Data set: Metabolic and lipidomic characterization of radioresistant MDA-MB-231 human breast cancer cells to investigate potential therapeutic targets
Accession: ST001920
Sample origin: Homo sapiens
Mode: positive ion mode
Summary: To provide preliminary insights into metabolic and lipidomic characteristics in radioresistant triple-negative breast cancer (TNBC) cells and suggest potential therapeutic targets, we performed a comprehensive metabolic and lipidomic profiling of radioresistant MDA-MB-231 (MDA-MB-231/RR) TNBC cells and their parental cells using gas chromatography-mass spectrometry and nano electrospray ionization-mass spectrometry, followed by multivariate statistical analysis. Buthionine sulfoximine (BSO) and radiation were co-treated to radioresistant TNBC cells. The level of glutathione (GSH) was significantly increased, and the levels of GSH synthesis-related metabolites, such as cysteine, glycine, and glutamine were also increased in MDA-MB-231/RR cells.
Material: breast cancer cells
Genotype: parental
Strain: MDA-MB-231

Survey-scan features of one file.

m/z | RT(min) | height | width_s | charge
792.2 | 1.05 | 2.3e4 | 2 | -
799.8 | 1.05 | 2.2e4 | 2 | -
522.6 | 1.05 | 2.0e4 | 11 | -
772.4 | 1.05 | 1.8e4 | 5 | -
1026.1 | 1.05 | 1.7e4 | 2 | 1
985.9 | 1.05 | 1.7e4 | 1 | -
809.4 | 1.05 | 2.1e4 | 4 | -
639.2 | 1.05 | 2.0e4 | 7 | -
807.1 | 1.05 | 1.7e4 | 4 | -
734.6 | 1.05 | 3.4e4 | 3 | -
676.6 | 1.05 | 1.6e4 | 11 | -
608.3 | 1.05 | 2.8e4 | 3 | -
613.0 | 1.05 | 2.6e4 | 5 | -
1014.7 | 1.05 | 2.2e4 | 3 | 1
984.6 | 1.05 | 2.0e4 | 1 | -
579.9 | 1.05 | 1.9e4 | 3 | -
1039.2 | 1.05 | 1.7e4 | 7 | -
685.1 | 1.05 | 1.7e4 | 6 | -
580.6 | 1.05 | 1.6e4 | 8 | -
814.7 | 1.05 | 2.4e4 | 4 | -
719.9 | 1.05 | 2.3e4 | 1 | -
564.1 | 1.05 | 2.0e4 | 4 | -
1036.3 | 1.05 | 2.0e4 | 11 | -
1042.9 | 1.05 | 1.8e4 | 6 | -
1033.1 | 1.05 | 1.8e4 | 4 | -
721.6 | 1.06 | 2.2e4 | 3 | -
775.0 | 1.06 | 2.1e4 | 10 | -
806.4 | 1.06 | 2.1e4 | 15 | -
798.7 | 1.06 | 1.9e4 | 0 | -
770.6 | 1.06 | 1.9e4 | 3 | -
532.4 | 1.06 | 1.9e4 | 2 | -
794.5 | 1.06 | 1.6e4 | 3 | -
579.2 | 1.06 | 3.4e4 | 4 | -
598.3 | 1.06 | 1.8e4 | 4 | -
531.8 | 1.06 | 1.8e4 | 1 | -
1015.0 | 1.06 | 2.0e4 | 8 | -
504.6 | 1.06 | 1.9e4 | 5 | -
813.4 | 1.06 | 1.9e4 | 6 | -
810.0 | 1.06 | 1.9e4 | 5 | -
805.7 | 1.06 | 1.7e4 | 3 | -
647.1 | 1.06 | 1.7e4 | 1 | -
831.6 | 1.06 | 1.7e4 | 2 | -
895.8 | 1.06 | 2.2e4 | 7 | -
895.4 | 1.06 | 2.1e4 | 1 | -
593.4 | 1.06 | 2.0e4 | 2 | -
763.2 | 1.06 | 1.9e4 | 1 | -
821.3 | 1.06 | 2.5e4 | 6 | -
627.1 | 1.06 | 2.3e4 | 7 | 1
824.8 | 1.06 | 2.2e4 | 18 | 1
592.3 | 1.06 | 2.1e4 | 3 | -
828.8 | 1.06 | 2.0e4 | 2 | -
685.9 | 1.06 | 2.0e4 | 6 | -
944.1 | 1.06 | 1.6e4 | 3 | -
782.6 | 1.07 | 3.0e4 | 7 | -
719.6 | 1.07 | 2.4e4 | 7 | -
797.6 | 1.07 | 2.0e4 | 3 | -
641.2 | 1.07 | 2.0e4 | 12 | -
687.7 | 1.07 | 1.9e4 | 2 | -
638.8 | 1.07 | 1.7e4 | 4 | -
593.2 | 1.07 | 2.9e4 | 2 | -
791.7 | 1.07 | 2.0e4 | 24 | -
759.5 | 1.07 | 3.4e4 | 12 | -
792.5 | 1.07 | 2.3e4 | 7 | -
986.3 | 1.07 | 2.0e4 | 7 | -
607.0 | 1.07 | 1.8e4 | 6 | -
1071.5 | 1.07 | 1.7e4 | 4 | -
759.2 | 1.07 | 3.0e4 | 5 | -
576.8 | 1.07 | 2.8e4 | 9 | -
612.7 | 1.07 | 2.4e4 | 8 | -
562.7 | 1.07 | 2.1e4 | 2 | -
1044.7 | 1.07 | 1.7e4 | 6 | 1
792.2 | 1.07 | 1.7e4 | 4 | -
1009.3 | 1.07 | 3.4e4 | 9 | -
721.3 | 1.07 | 2.1e4 | 7 | -
830.9 | 1.07 | 2.0e4 | 8 | -
773.6 | 1.07 | 1.8e4 | 5 | -
720.9 | 1.08 | 1.9e4 | 1 | -
835.4 | 1.08 | 1.8e4 | 11 | 1
748.7 | 1.08 | 1.8e4 | 1 | -
616.9 | 1.08 | 1.7e4 | 3 | -
633.0 | 1.08 | 1.7e4 | 3 | -
623.8 | 1.08 | 1.7e4 | 6 | -
707.5 | 1.08 | 1.7e4 | 10 | -
532.2 | 1.08 | 2.6e4 | 10 | -
896.3 | 1.08 | 1.9e4 | 4 | -
817.6 | 1.08 | 1.7e4 | 1 | -
643.0 | 1.08 | 1.6e4 | 12 | 1
734.2 | 1.08 | 2.8e4 | 2 | -
625.0 | 1.08 | 2.5e4 | 2 | -
790.2 | 1.08 | 2.1e4 | 6 | 1
1170.2 | 1.08 | 1.8e4 | 3 | -
759.8 | 1.08 | 3.5e4 | 4 | -
895.8 | 1.08 | 2.3e4 | 7 | -
1168.3 | 1.08 | 2.0e4 | 2 | -
987.5 | 1.08 | 1.7e4 | 2 | -
775.2 | 1.09 | 2.4e4 | 5 | -
1057.3 | 1.09 | 1.7e4 | 1 | -
793.1 | 1.09 | 1.6e4 | 4 | -
720.6 | 1.09 | 3.0e4 | 1 | -
735.6 | 1.09 | 2.1e4 | 6 | -
